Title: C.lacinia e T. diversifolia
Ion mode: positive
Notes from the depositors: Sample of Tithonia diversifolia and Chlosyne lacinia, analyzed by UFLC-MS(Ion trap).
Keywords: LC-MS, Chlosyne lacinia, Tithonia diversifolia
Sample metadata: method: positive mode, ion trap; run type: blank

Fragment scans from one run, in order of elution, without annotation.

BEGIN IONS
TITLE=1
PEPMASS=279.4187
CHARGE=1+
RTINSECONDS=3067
149.129 100
190.974 4
201.118 6
205.108 40
219.110 81
223.180 4
END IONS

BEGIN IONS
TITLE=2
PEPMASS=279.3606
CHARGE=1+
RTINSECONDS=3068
149.130 100
173.186 5
201.111 13
205.145 62
219.106 82
END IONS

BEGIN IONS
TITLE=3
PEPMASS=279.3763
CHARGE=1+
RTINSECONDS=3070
149.088 100
201.120 6
205.108 55
219.090 64
223.113 6
243.211 5
END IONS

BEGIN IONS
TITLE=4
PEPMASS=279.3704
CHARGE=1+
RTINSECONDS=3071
149.120 100
195.180 3
201.223 7
205.157 46
219.144 49
261.218 4
END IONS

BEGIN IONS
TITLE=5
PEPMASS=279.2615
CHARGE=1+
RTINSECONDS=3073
149.125 100
201.118 14
205.109 30
219.117 93
220.086 4
END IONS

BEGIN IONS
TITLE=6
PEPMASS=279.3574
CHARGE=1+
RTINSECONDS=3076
149.125 100
161.180 3
191.242 4
201.117 23
205.150 53
219.136 67
223.188 4
END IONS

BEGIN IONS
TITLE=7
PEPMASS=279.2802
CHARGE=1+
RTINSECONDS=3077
149.139 100
191.052 7
201.064 4
205.127 47
219.139 65
223.213 4
END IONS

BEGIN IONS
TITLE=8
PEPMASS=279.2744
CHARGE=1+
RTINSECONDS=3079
149.131 100
167.062 3
201.189 6
205.116 42
219.067 51
223.159 3
END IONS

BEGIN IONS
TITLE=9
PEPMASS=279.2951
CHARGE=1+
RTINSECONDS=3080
149.096 100
167.088 5
191.234 7
201.105 13
205.116 55
219.100 39
219.263 6
END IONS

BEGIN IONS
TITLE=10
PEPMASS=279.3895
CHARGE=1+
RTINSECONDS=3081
149.125 100
201.154 28
205.164 42
219.141 72
237.898 5
261.137 4
END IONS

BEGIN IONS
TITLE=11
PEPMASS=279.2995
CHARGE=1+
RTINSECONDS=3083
149.113 100
201.081 8
205.129 44
219.120 48
223.205 4
END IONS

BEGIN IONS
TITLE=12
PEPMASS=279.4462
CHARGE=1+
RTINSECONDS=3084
149.117 100
205.133 67
219.116 78
261.254 5
262.210 3
END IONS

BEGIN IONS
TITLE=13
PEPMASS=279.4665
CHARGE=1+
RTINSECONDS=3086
149.091 100
150.054 3
167.117 4
201.018 6
201.245 3
205.105 49
219.119 46
END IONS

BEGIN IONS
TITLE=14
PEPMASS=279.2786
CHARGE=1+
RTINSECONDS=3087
149.136 100
201.115 13
205.152 59
219.161 67
223.101 5
243.118 4
END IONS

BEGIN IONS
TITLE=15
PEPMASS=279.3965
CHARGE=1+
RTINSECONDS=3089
149.112 100
201.188 7
205.127 62
219.129 55
END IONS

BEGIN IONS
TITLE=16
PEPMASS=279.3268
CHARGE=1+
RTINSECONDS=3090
149.095 100
201.088 13
204.191 6
205.132 43
219.131 57
223.164 11
END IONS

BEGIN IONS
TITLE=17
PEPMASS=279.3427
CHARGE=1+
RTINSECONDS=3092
149.133 100
191.140 4
201.095 9
205.135 38
219.109 42
223.127 4
END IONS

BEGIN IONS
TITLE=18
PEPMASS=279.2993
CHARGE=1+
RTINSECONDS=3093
149.126 100
201.113 6
205.064 29
205.234 4
219.125 35
END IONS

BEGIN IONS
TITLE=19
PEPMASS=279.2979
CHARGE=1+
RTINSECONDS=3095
149.125 100
201.118 4
205.176 44
219.144 63
END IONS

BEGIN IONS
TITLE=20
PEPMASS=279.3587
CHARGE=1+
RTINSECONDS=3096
149.116 100
175.181 6
201.131 10
205.117 43
219.096 41
END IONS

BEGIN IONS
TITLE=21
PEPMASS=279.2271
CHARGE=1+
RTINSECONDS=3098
149.092 100
201.119 9
205.154 38
219.167 52
END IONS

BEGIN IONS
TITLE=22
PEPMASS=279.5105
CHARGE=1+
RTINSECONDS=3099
149.136 95
201.102 16
205.132 54
219.135 100
END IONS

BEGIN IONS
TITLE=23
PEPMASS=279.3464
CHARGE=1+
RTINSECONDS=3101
149.100 100
167.138 4
177.023 3
191.191 4
201.185 14
204.819 8
205.146 47
215.073 3
219.115 88
223.144 3
237.148 4
END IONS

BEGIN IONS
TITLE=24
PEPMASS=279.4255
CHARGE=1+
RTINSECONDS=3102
149.115 100
191.129 5
201.109 11
205.134 48
219.127 73
223.183 4
END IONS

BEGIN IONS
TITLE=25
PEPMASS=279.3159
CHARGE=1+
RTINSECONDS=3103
149.168 100
167.055 3
201.086 8
205.099 69
219.168 39
223.094 4
END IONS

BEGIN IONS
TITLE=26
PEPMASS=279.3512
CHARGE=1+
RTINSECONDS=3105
149.119 100
201.129 4
204.764 5
205.116 46
219.151 65
223.042 8
260.148 5
END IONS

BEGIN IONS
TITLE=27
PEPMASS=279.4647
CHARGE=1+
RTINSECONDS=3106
149.121 100
167.023 6
201.090 9
204.225 6
205.162 60
219.162 81
222.996 4
223.216 10
END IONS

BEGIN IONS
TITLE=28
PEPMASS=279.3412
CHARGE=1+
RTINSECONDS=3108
149.109 100
201.062 16
205.126 33
219.123 77
END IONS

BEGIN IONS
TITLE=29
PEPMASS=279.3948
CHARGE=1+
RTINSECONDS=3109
149.117 100
167.208 4
201.105 8
205.124 79
219.118 53
223.274 4
261.133 4
END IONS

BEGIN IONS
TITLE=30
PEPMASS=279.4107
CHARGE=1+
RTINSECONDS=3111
149.123 100
167.211 3
201.118 12
205.150 49
219.098 62
END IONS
